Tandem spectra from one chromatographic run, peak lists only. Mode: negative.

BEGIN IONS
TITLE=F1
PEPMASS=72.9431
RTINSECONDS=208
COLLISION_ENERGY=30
44.9982 100
72.9429 51
43.0191 9
53.5410 9
END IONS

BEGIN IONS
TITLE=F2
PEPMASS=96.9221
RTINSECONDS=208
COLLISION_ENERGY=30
96.9223 100
78.9591 62
60.9931 27
41.9985 16
71.0140 15
78.9650 13
77.9692 11
46.9832 9
END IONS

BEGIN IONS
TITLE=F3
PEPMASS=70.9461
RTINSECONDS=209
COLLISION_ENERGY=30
70.9461 100
41.0034 31
43.0191 17
59.0893 12
43.9519 12
45.2721 11
45.0953 11
48.1714 9
55.7121 9
END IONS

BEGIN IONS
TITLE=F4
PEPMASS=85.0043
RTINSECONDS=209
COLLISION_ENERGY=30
85.0044 100
41.9987 14
END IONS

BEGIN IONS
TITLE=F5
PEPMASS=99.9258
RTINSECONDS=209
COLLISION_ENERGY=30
99.9258 100
72.9930 35
41.9986 25
55.0189 17
73.9147 13
END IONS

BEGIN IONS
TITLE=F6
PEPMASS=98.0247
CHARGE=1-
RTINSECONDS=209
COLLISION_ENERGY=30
98.0247 100
71.0138 1
END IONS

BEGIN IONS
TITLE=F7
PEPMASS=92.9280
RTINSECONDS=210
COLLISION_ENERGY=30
92.9280 100
66.0098 10
65.0146 9
END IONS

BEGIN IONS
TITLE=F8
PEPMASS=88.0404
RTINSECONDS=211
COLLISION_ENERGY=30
44.0143 100
43.0190 65
41.9985 40
88.0407 35
41.0033 23
END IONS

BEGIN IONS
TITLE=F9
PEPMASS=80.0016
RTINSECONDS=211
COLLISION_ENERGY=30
80.0016 100
79.0178 15
78.9591 10
79.9578 6
END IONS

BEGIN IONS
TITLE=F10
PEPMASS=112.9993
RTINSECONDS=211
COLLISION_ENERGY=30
68.9957 100
41.9985 15
112.9993 10
40.0193 2
END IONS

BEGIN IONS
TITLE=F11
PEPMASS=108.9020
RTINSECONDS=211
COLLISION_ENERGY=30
108.9022 100
66.0099 53
64.9908 15
74.9833 13
END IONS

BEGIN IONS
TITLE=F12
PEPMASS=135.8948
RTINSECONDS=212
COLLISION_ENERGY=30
109.9420 100
135.8950 13
66.0098 10
93.0204 8
108.0316 7
END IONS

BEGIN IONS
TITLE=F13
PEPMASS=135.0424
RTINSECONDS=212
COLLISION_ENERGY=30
109.9421 100
66.0098 18
135.0413 17
93.0207 13
108.0316 11
107.0366 3
END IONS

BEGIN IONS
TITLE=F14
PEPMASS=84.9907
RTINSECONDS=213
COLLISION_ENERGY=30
84.9907 100
41.9986 10
41.0146 5
END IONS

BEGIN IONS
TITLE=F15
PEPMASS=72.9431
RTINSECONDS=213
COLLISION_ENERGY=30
44.9982 100
72.9432 68
70.9025 9
64.5213 8
48.3395 8
END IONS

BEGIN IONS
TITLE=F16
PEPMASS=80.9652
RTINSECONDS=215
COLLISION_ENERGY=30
80.9651 100
40.0193 2
END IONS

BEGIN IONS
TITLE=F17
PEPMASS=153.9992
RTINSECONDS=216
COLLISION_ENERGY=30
78.9589 100
96.9695 17
153.9991 17
150.9801 6
END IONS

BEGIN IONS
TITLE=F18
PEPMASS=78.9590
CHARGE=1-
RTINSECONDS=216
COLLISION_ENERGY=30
78.9591 100
63.0640 1
END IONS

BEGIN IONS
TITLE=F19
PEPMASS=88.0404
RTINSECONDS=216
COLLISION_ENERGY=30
43.0189 100
41.0033 19
88.0403 12
END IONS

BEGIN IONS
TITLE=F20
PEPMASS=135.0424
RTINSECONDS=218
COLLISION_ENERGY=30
109.9420 100
135.0433 6
66.0097 5
93.0207 4
107.0364 4
108.0318 3
END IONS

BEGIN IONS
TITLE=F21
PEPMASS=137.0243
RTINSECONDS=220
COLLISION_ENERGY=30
109.9420 100
111.9375 89
94.9807 5
110.9464 5
93.0342 4
66.0098 3
137.0245 3
94.0298 2
END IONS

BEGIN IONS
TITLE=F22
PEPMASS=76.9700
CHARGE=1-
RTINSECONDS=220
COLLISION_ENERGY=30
76.9700 100
END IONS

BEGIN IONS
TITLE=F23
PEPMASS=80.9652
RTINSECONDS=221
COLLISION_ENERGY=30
80.9651 100
40.0190 3
END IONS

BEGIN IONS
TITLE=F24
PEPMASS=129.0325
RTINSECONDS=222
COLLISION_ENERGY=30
84.0454 100
END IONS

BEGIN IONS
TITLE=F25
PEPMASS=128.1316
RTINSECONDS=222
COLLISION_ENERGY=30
84.0455 100
82.0299 72
END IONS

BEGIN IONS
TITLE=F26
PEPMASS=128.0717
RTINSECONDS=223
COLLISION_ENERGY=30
84.0455 100
128.0747 68
END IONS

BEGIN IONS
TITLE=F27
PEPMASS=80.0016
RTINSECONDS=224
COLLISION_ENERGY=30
80.0015 100
40.0193 8
END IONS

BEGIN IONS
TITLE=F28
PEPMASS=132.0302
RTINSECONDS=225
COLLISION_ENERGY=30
71.0138 100
59.0138 62
115.0037 48
72.0090 38
70.0299 36
102.0197 34
132.0305 32
87.0452 31
89.0244 23
114.0196 23
END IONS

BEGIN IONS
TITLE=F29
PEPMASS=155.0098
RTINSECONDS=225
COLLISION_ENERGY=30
96.9602 100
75.0088 23
66.0349 2
74.0070 2
END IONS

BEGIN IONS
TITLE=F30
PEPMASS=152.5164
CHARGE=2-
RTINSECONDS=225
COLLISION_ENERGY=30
79.9573 100
112.0058 88
80.9652 66
202.0788 54
74.0248 37
203.0133 26
203.0858 24
197.0570 11
97.0407 9
78.9591 9
END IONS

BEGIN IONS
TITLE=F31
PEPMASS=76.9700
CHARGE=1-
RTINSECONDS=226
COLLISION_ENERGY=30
76.9700 100
END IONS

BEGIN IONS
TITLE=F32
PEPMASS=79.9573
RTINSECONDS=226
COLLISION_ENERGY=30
79.9571 100
40.0193 44
70.0155 21
71.4346 21
54.3395 21
END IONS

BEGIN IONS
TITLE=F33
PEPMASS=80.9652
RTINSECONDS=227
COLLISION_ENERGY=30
80.9651 100
40.0192 5
END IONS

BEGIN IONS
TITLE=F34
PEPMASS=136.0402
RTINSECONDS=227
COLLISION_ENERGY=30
109.9420 100
75.0087 34
78.9590 8
93.0205 3
66.0098 3
59.0138 2
117.0191 2
94.9807 2
76.0122 2
END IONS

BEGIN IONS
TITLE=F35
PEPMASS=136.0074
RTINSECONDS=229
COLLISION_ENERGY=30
109.9419 100
75.0087 38
80.9651 20
136.0070 16
79.9572 4
117.0193 3
94.9803 3
59.0138 3
END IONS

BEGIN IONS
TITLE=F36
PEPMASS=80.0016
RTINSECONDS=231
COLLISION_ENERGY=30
80.0016 100
40.0193 13
END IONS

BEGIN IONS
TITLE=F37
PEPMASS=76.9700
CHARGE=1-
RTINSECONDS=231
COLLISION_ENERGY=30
76.9701 100
54.9779 1
50.0034 1
END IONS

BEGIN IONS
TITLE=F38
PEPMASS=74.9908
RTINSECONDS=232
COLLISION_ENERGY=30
57.9935 100
END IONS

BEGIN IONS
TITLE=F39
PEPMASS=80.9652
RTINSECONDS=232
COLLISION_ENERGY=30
80.9651 100
40.0193 7
56.0149 3
END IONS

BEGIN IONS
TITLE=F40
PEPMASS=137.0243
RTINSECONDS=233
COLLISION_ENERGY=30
109.9421 100
111.9376 94
94.9807 13
110.9455 5
78.9591 5
93.0344 4
66.0098 4
41.9986 4
93.0207 3
75.0087 2
END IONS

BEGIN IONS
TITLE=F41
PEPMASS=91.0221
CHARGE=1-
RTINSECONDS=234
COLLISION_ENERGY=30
74.9907 100
91.0223 74
50.0038 22
72.9933 12
59.0139 9
END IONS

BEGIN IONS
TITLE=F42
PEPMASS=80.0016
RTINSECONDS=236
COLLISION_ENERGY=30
80.0017 100
40.0194 14
61.9706 6
END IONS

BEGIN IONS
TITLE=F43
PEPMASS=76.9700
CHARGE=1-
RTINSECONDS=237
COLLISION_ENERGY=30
76.9700 100
END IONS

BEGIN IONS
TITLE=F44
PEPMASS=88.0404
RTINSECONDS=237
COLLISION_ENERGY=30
88.0404 100
43.0189 32
41.0033 25
59.0138 14
71.0139 5
44.0142 5
60.9930 4
41.9985 3
73.0116 2
60.9751 1
END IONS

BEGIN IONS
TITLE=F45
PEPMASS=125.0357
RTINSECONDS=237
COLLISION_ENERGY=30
82.0297 100
125.0348 93
41.9986 80
97.0406 24
79.9575 23
END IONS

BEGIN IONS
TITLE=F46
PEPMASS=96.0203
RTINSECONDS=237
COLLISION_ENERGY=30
76.9699 100
77.9694 9
96.0202 4
78.9667 3
END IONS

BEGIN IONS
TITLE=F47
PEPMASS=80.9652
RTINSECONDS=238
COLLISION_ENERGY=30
80.9652 100
40.0193 11
45.9657 4
END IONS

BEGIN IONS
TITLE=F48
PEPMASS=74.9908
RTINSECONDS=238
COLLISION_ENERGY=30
57.9935 100
41.9986 38
71.2427 27
67.4510 27
53.7816 26
43.1444 26
60.5726 25
73.4854 24
41.4950 24
END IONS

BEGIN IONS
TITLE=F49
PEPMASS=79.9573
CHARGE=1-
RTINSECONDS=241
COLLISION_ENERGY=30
79.9572 100
40.0193 3
END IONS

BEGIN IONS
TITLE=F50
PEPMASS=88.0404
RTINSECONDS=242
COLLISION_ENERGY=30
88.0404 100
43.0190 45
41.0033 19
59.0138 12
44.0142 5
71.0137 4
60.9931 3
41.9986 3
44.9983 3
73.0115 2
END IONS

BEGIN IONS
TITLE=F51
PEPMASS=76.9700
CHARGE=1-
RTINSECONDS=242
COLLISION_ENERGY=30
76.9700 100
51.0699 1
END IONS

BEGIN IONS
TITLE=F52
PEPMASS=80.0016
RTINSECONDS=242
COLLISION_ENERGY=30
80.0016 100
40.0193 7
END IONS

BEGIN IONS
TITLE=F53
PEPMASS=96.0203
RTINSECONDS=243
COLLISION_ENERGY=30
76.9700 100
77.9695 9
96.0203 4
78.9667 4
END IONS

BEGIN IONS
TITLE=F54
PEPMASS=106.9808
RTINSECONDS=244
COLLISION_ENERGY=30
106.9808 100
89.0065 36
66.0098 11
65.0146 10
END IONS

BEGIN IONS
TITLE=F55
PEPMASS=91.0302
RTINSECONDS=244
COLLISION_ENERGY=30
91.0303 100
74.9907 60
50.0036 23
59.0139 5
73.9033 4
75.8786 3
END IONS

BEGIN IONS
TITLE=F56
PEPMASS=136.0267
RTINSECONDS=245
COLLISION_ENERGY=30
109.9419 100
75.0086 10
93.0205 5
66.0097 5
136.0263 5
108.0314 4
94.9803 3
END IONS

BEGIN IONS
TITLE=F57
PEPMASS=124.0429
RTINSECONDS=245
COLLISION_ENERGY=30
79.9573 100
124.0447 5
106.9809 5
64.9701 4
END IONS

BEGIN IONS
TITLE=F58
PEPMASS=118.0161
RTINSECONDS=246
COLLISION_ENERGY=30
76.9700 100
101.0064 16
118.0159 14
94.9807 14
73.0294 7
90.0097 5
59.0138 5
66.0098 4
71.0138 3
60.9752 3
END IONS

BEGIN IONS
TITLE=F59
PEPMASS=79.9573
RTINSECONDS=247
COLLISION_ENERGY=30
79.9574 100
40.0193 4
61.4825 1
72.4432 1
58.7456 1
END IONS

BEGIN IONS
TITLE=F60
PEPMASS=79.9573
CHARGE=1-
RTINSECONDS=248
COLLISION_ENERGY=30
79.9573 100
40.0194 13
72.8471 6
49.6326 6
53.8524 5
53.2170 5
END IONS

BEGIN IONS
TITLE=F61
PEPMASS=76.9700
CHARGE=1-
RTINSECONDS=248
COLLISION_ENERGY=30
76.9700 100
END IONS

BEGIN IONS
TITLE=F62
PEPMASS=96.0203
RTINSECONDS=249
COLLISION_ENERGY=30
76.9700 100
77.9696 10
96.0204 5
78.9667 4
END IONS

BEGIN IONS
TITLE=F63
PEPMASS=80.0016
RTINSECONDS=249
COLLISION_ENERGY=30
80.0016 100
40.0194 13
53.9916 6
END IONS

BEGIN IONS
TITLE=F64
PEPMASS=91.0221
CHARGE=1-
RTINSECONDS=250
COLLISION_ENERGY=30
74.9908 100
91.0222 87
50.0036 39
59.0139 8
END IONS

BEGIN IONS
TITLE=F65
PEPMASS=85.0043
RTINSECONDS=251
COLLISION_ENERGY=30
85.0044 100
41.9987 20
END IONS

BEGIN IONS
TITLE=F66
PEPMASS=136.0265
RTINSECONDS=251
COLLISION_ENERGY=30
109.9419 100
75.0087 7
136.0266 6
66.0098 6
93.0204 5
108.0312 5
94.9806 4
END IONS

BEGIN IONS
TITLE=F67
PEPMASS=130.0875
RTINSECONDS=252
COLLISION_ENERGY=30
130.0874 100
85.0297 55
128.0354 39
86.0250 38
41.9986 37
87.0453 26
87.0085 22
73.0301 22
61.0507 20
71.0253 18
END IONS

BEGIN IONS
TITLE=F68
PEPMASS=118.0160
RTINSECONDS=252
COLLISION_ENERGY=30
76.9700 100
118.0159 15
101.0063 15
94.9806 13
73.0295 8
90.0098 5
60.9753 3
66.0097 3
71.0138 2
59.0139 2
END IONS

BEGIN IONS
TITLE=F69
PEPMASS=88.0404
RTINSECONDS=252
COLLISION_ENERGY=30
88.0405 100
43.0190 30
41.0033 13
59.0139 9
44.0142 5
73.0115 3
71.0139 3
41.9986 3
60.9929 2
60.9751 2
END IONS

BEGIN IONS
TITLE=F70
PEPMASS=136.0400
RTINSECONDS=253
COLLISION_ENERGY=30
109.9421 100
94.9807 6
66.0097 5
93.0207 5
75.0087 3
108.0315 2
END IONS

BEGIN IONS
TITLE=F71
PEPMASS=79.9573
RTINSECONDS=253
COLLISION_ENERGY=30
79.9573 100
40.0193 12
59.5198 5
END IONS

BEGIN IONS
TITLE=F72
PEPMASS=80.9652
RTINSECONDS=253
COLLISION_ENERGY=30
80.9652 100
40.0193 7
END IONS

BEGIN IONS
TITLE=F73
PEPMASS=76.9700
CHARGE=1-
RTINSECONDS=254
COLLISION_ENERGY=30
76.9700 100
END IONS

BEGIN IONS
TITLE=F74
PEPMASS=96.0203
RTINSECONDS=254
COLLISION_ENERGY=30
76.9700 100
77.9696 10
96.0203 4
78.9667 3
END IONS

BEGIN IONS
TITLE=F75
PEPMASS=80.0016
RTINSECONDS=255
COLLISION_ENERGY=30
80.0016 100
40.0193 14
END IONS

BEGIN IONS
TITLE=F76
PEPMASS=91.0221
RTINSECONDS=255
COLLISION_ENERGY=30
74.9907 100
91.0223 74
50.0036 35
59.0139 10
END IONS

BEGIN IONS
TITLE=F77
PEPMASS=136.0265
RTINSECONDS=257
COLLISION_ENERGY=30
109.9420 100
66.0097 8
75.0087 7
93.0206 6
94.9804 5
136.0266 5
108.0315 3
END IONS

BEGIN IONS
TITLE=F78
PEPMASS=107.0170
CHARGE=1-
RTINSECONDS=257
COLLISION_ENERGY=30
107.0171 100
89.0063 48
66.0099 13
76.9699 8
65.9988 7
END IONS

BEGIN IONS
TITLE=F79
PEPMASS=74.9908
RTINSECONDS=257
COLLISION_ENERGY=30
57.9934 100
58.0059 39
41.9985 35
46.8183 29
58.2864 28
49.7139 27
END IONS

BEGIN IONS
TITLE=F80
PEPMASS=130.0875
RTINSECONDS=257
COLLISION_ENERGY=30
130.0878 100
41.9987 63
86.0250 51
58.0299 38
85.0297 38
87.0450 37
128.0352 26
73.0297 23
57.0345 21
58.9940 18
END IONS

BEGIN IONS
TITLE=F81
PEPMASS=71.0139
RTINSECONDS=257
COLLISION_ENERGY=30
71.0138 100
45.9504 12
END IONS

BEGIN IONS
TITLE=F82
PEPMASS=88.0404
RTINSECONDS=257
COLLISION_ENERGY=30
88.0404 100
43.0189 46
41.0031 14
41.9984 7
73.0113 6
END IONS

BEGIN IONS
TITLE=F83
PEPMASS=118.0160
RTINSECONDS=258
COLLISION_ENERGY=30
76.9700 100
101.0063 15
94.9805 15
118.0158 11
73.0294 7
60.9750 6
90.0097 4
59.0138 3
66.0097 3
71.0138 3
END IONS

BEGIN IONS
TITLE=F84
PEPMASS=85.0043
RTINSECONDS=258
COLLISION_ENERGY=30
85.0043 100
41.9986 24
END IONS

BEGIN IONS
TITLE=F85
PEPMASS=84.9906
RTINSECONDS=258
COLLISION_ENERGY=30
84.9906 100
41.9985 20
END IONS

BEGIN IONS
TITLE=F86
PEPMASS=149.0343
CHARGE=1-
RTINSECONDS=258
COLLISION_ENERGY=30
41.9986 100
141.9650 79
72.0480 70
END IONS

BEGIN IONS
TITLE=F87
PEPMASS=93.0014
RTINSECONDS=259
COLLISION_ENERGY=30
66.0097 100
65.0145 98
74.9908 65
65.9986 19
73.0118 16
41.0076 11
84.9413 10
45.9371 10
END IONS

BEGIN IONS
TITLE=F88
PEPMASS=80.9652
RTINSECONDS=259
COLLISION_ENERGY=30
80.9651 100
40.0193 3
END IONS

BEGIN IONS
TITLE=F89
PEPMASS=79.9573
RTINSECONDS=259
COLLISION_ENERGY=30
79.9573 100
40.0193 51
71.6344 20
59.2648 20
45.8027 18
END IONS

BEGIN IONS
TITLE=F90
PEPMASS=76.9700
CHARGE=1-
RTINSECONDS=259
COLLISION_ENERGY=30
76.9700 100
END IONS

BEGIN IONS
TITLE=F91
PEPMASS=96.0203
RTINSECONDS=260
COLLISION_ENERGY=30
76.9699 100
77.9695 10
96.0203 3
78.9667 3
END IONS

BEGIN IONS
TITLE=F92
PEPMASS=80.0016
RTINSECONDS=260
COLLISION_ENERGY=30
80.0016 100
40.0194 16
END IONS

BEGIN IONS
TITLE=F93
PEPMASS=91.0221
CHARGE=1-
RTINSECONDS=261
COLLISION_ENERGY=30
74.9907 100
91.0222 86
50.0036 38
66.0097 7
46.9962 7
65.0143 5
59.0137 5
40.0191 5
END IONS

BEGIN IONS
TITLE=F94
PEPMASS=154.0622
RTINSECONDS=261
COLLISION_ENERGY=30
79.9572 100
41.9985 96
80.9653 85
154.0638 69
66.0095 66
112.0055 65
110.0357 54
79.9694 45
90.0390 42
83.0247 39
END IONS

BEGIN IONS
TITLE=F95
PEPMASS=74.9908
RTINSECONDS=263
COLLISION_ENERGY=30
57.9935 100
41.9986 40
47.3945 37
52.5881 34
52.5987 32
41.4317 29
END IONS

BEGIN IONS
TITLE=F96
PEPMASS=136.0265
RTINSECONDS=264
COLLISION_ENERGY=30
109.9420 100
75.0087 11
94.9805 6
66.0097 3
136.0264 3
93.0206 2
END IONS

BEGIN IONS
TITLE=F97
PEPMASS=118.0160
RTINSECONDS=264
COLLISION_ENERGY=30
76.9700 100
101.0063 16
94.9806 14
118.0157 11
73.0296 8
90.0097 5
59.0138 5
71.0138 4
60.9751 4
66.0097 3
END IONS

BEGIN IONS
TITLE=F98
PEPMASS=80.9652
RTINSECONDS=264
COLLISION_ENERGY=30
80.9651 100
40.0193 3
61.0102 1
END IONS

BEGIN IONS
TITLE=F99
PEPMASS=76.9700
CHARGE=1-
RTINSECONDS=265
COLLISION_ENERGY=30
76.9700 100
49.0452 1
END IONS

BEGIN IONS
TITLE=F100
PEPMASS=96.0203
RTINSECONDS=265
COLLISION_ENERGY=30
76.9699 100
77.9695 9
96.0203 3
78.9667 3
END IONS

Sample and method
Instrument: Thermo Orbitrap Exploris 120
Preparation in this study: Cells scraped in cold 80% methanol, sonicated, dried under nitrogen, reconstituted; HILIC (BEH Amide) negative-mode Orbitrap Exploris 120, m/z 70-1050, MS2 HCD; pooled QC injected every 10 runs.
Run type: pooled QC
Sample: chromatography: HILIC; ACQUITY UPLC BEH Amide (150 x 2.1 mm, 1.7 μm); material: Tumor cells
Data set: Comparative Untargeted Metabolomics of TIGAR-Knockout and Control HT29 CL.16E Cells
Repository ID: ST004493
